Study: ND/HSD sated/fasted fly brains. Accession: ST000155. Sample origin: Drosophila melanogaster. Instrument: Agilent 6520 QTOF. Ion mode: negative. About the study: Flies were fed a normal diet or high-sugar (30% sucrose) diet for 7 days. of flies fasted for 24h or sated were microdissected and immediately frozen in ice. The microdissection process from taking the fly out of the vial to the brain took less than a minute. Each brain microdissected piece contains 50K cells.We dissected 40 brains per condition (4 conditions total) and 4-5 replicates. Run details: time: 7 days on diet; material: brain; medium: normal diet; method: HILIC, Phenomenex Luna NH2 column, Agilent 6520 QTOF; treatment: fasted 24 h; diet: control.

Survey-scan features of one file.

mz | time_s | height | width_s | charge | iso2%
233.044 | 283 | 1.2e3 | 76 | - | -
433.207 | 283 | 7.4e2 | 16 | - | -
193.053 | 284 | 1.4e3 | 116 | - | -
433.213 | 284 | 6.7e2 | 18 | - | -
156.947 | 285 | 1.5e3 | 113 | - | -
176.982 | 285 | 1.2e3 | 52 | - | -
288.908 | 285 | 7.5e2 | 20 | - | -
330.981 | 285 | 6.8e2 | 17 | - | -
745.545 | 286 | 9.9e2 | 12 | - | -
818.572 | 286 | 7.5e2 | 31 | - | -
618.287 | 287 | 1.1e3 | 24 | - | -
807.989 | 289 | 1.0e3 | 17 | - | -
1031.984 | 289 | 8.7e2 | 22 | - | -
706.997 | 289 | 7.6e2 | 14 | - | -
1016.982 | 289 | 6.6e2 | 35 | - | -
717.527 | 290 | 1.1e3 | 25 | - | -
223.098 | 290 | 8.4e2 | 6 | - | -
745.536 | 293 | 6.9e2 | 16 | - | -
715.514 | 295 | 1.0e3 | 31 | - | -
352.856 | 295 | 7.0e2 | 13 | - | -
365.266 | 296 | 1.7e3 | 11 | - | -
381.246 | 296 | 1.5e3 | 18 | 1 | -
176.984 | 296 | 9.0e2 | 14 | - | -
254.904 | 296 | 8.5e2 | 11 | - | -
342.111 | 297 | 1.9e3 | 35 | - | -
257.924 | 297 | 7.1e2 | 51 | - | -
193.055 | 298 | 1.3e3 | 8 | - | -
307.264 | 299 | 1.8e3 | 24 | - | -
121.030 | 299 | 8.0e2 | 37 | - | -
212.910 | 299 | 6.8e2 | 7 | - | -
739.502 | 299 | 6.7e2 | 14 | - | -
176.928 | 300 | 8.9e2 | 59 | - | -
457.230 | 300 | 7.2e2 | 21 | - | -
401.231 | 300 | 7.2e2 | 18 | - | -
285.098 | 301 | 2.1e3 | 6 | - | -
295.263 | 301 | 1.5e3 | 26 | - | -
258.918 | 301 | 1.3e3 | 10 | - | -
247.136 | 301 | 8.2e2 | 18 | - | -
476.274 | 302 | 6.7e2 | 12 | - | -
376.218 | 303 | 1.5e3 | 29 | - | -
157.034 | 303 | 8.8e2 | 6 | - | -
486.287 | 303 | 7.0e2 | 20 | - | -
286.271 | 304 | 8.6e2 | 11 | - | -
177.041 | 305 | 1.1e3 | 21 | - | -
305.247 | 305 | 9.7e2 | 14 | - | -
247.047 | 307 | 1.8e3 | 8 | - | -
235.181 | 307 | 9.9e2 | 35 | - | -
1042.042 | 308 | 1.5e3 | 5 | - | -
969.000 | 308 | 1.5e3 | 16 | - | -
794.008 | 308 | 1.3e3 | 7 | - | -
1031.978 | 308 | 1.2e3 | 6 | - | -
807.994 | 308 | 1.1e3 | 13 | - | -
706.998 | 308 | 8.2e2 | 12 | - | -
1176.238 | 308 | 6.9e2 | 24 | - | -
1078.118 | 308 | 6.7e2 | 12 | - | -
401.128 | 309 | 1.3e3 | 46 | - | -
135.971 | 309 | 7.2e2 | 16 | - | -
253.018 | 309 | 6.7e2 | 25 | - | -
378.238 | 310 | 1.6e3 | 23 | - | -
210.919 | 310 | 1.5e3 | 31 | - | -
199.172 | 310 | 6.7e2 | 9 | - | -
363.248 | 311 | 1.2e3 | 10 | - | -
495.174 | 311 | 1.2e3 | 25 | 1 | -
845.547 | 311 | 1.1e3 | 11 | - | -
297.272 | 311 | 9.8e2 | 7 | - | -
663.325 | 312 | 1.2e3 | 21 | 1 | -
848.566 | 312 | 7.7e2 | 11 | - | -
715.507 | 312 | 7.6e2 | 8 | - | -
367.357 | 312 | 6.6e2 | 16 | - | -
209.080 | 313 | 1.1e3 | 10 | - | -
353.215 | 313 | 1.1e3 | 21 | - | -
605.999 | 313 | 9.1e2 | 11 | - | -
323.212 | 314 | 2.0e3 | 17 | - | -
294.185 | 314 | 1.2e3 | 8 | - | -
325.188 | 314 | 9.4e2 | 10 | - | -
330.979 | 314 | 7.6e2 | 27 | - | -
883.528 | 315 | 1.3e3 | 31 | - | -
849.552 | 315 | 8.4e2 | 21 | - | -
847.548 | 316 | 1.4e3 | 23 | - | -
467.148 | 316 | 7.0e2 | 9 | - | -
268.235 | 317 | 1.9e3 | 26 | - | -
353.210 | 317 | 1.1e3 | 17 | - | -
271.237 | 317 | 1.1e3 | 11 | - | -
365.241 | 317 | 1.0e3 | 10 | - | -
363.239 | 318 | 7.6e2 | 6 | - | -
855.977 | 318 | 6.8e2 | 16 | - | -
342.110 | 319 | 1.7e3 | 10 | - | -
897.490 | 319 | 1.3e3 | 38 | - | -
848.549 | 319 | 9.4e2 | 20 | - | -
339.211 | 319 | 8.3e2 | 26 | - | -
941.515 | 319 | 7.9e2 | 8 | - | -
176.981 | 320 | 9.8e2 | 33 | - | -
917.480 | 320 | 9.0e2 | 36 | - | -
941.529 | 320 | 7.5e2 | 25 | 1 | -
280.384 | 320 | 6.9e2 | 15 | - | -
898.492 | 322 | 7.7e2 | 30 | - | -
254.902 | 322 | 7.1e2 | 9 | - | -
337.229 | 323 | 1.2e3 | 13 | - | -
376.217 | 323 | 8.7e2 | 8 | - | -
939.501 | 323 | 7.6e2 | 35 | - | -
229.207 | 324 | 8.8e2 | 6 | - | -
882.519 | 326 | 1.7e3 | 33 | - | -
899.501 | 326 | 7.0e2 | 11 | - | -
115.076 | 327 | 1.2e3 | 27 | - | -
896.477 | 327 | 6.8e2 | 32 | - | -
845.525 | 328 | 1.5e3 | 17 | - | -
239.200 | 328 | 9.4e2 | 9 | - | -
915.478 | 328 | 7.2e2 | 34 | - | -
352.223 | 328 | 1.9e3 | 29 | - | -
224.056 | 332 | 1.4e3 | 16 | - | -
373.203 | 332 | 1.3e3 | 25 | - | -
120.041 | 332 | 9.7e2 | 6 | - | -
843.505 | 332 | 8.2e2 | 31 | - | -
194.902 | 332 | 6.8e2 | 8 | - | -
877.485 | 332 | 9.8e2 | 35 | - | -
352.857 | 333 | 6.8e2 | 43 | - | -
895.474 | 334 | 1.1e3 | 35 | - | -
847.544 | 334 | 8.7e2 | 12 | - | -
215.033 | 334 | 8.2e2 | 11 | - | -
209.069 | 335 | 8.5e2 | 13 | - | -
335.221 | 335 | 6.9e2 | 11 | - | -
810.519 | 335 | 6.8e2 | 33 | - | -
251.202 | 337 | 1.1e3 | 28 | - | -
830.491 | 338 | 2.0e3 | 30 | - | -
809.513 | 338 | 1.8e3 | 34 | - | -
880.500 | 338 | 1.1e3 | 9 | - | -
449.140 | 338 | 7.0e2 | 7 | - | -
337.212 | 340 | 1.2e3 | 18 | - | -
468.146 | 340 | 9.3e2 | 16 | - | -
293.332 | 340 | 7.9e2 | 27 | - | -
821.524 | 340 | 7.8e2 | 46 | - | -
215.037 | 341 | 9.5e2 | 7 | - | -
806.490 | 343 | 1.8e3 | 38 | - | -
297.244 | 343 | 1.4e3 | 37 | 1 | -
265.148 | 345 | 8.2e2 | 54 | - | -
545.118 | 345 | 7.3e2 | 25 | - | -
378.089 | 346 | 1.7e3 | 49 | - | -
311.176 | 346 | 1.3e3 | 12 | - | -
435.082 | 347 | 1.4e3 | 20 | - | -
261.059 | 347 | 1.4e3 | 22 | - | -
1042.047 | 347 | 1.1e3 | 11 | - | -
201.037 | 347 | 8.7e2 | 27 | - | -
449.133 | 347 | 8.3e2 | 25 | - | -
605.998 | 347 | 7.8e2 | 23 | - | -
312.907 | 347 | 7.4e2 | 35 | - | -
881.022 | 347 | 7.4e2 | 50 | - | -
282.252 | 348 | 1.7e3 | 16 | - | -
345.173 | 348 | 7.4e2 | 16 | - | -
213.187 | 349 | 1.0e3 | 16 | - | -
335.899 | 349 | 7.3e2 | 18 | - | -
417.073 | 349 | 7.1e2 | 32 | - | -
309.203 | 350 | 2.1e3 | 33 | - | -
230.212 | 350 | 8.3e2 | 11 | - | -
116.072 | 351 | 1.7e3 | 45 | - | -
337.897 | 351 | 9.8e2 | 17 | - | -
233.920 | 351 | 7.6e2 | 11 | - | -
230.210 | 351 | 7.5e2 | 35 | - | -
363.090 | 352 | 2.0e3 | 43 | - | -
254.906 | 352 | 7.3e2 | 7 | - | -
247.046 | 353 | 2.0e3 | 13 | - | -
325.183 | 353 | 1.9e3 | 37 | - | -
186.974 | 353 | 1.0e3 | 29 | - | -
192.902 | 354 | 1.1e3 | 55 | - | -
311.181 | 354 | 6.7e2 | 15 | - | -
380.086 | 355 | 6.6e2 | 24 | - | -
310.208 | 356 | 7.7e2 | 14 | - | -
297.240 | 356 | 7.3e2 | 14 | - | -
284.268 | 357 | 1.2e3 | 22 | - | -
233.044 | 357 | 1.1e3 | 46 | - | -
807.989 | 357 | 9.7e2 | 11 | - | -
715.511 | 357 | 8.2e2 | 28 | - | -
706.995 | 357 | 7.8e2 | 62 | - | -
1016.990 | 357 | 7.4e2 | 43 | - | -
727.992 | 357 | 7.1e2 | 43 | - | -
226.186 | 358 | 9.4e2 | 13 | - | -
345.170 | 358 | 8.1e2 | 28 | - | -
114.925 | 358 | 6.7e2 | 54 | - | -
288.910 | 361 | 9.7e2 | 29 | - | -
242.222 | 361 | 9.0e2 | 14 | - | -
321.211 | 361 | 7.4e2 | 6 | - | -
234.924 | 362 | 7.8e2 | 28 | - | -
239.073 | 362 | 6.9e2 | 5 | - | -
335.899 | 363 | 7.6e2 | 16 | - | -
210.922 | 364 | 1.8e3 | 31 | - | -
269.245 | 364 | 8.0e2 | 13 | - | -
292.889 | 365 | 1.3e3 | 39 | - | -
282.084 | 365 | 1.2e3 | 22 | - | -
186.974 | 365 | 8.2e2 | 11 | - | -
343.112 | 365 | 7.9e2 | 35 | - | -
239.076 | 366 | 1.1e3 | 30 | - | -
779.471 | 366 | 8.0e2 | 34 | - | -
194.938 | 367 | 1.9e3 | 62 | 1 | -
215.033 | 367 | 1.2e3 | 38 | - | -
233.922 | 367 | 8.7e2 | 14 | - | -
253.020 | 368 | 8.3e2 | 33 | - | -
235.180 | 369 | 8.3e2 | 34 | - | -
352.855 | 369 | 7.3e2 | 29 | - | -
261.059 | 370 | 1.1e3 | 23 | - | -
789.249 | 371 | 9.1e2 | 22 | - | -
396.863 | 372 | 9.2e2 | 8 | - | -
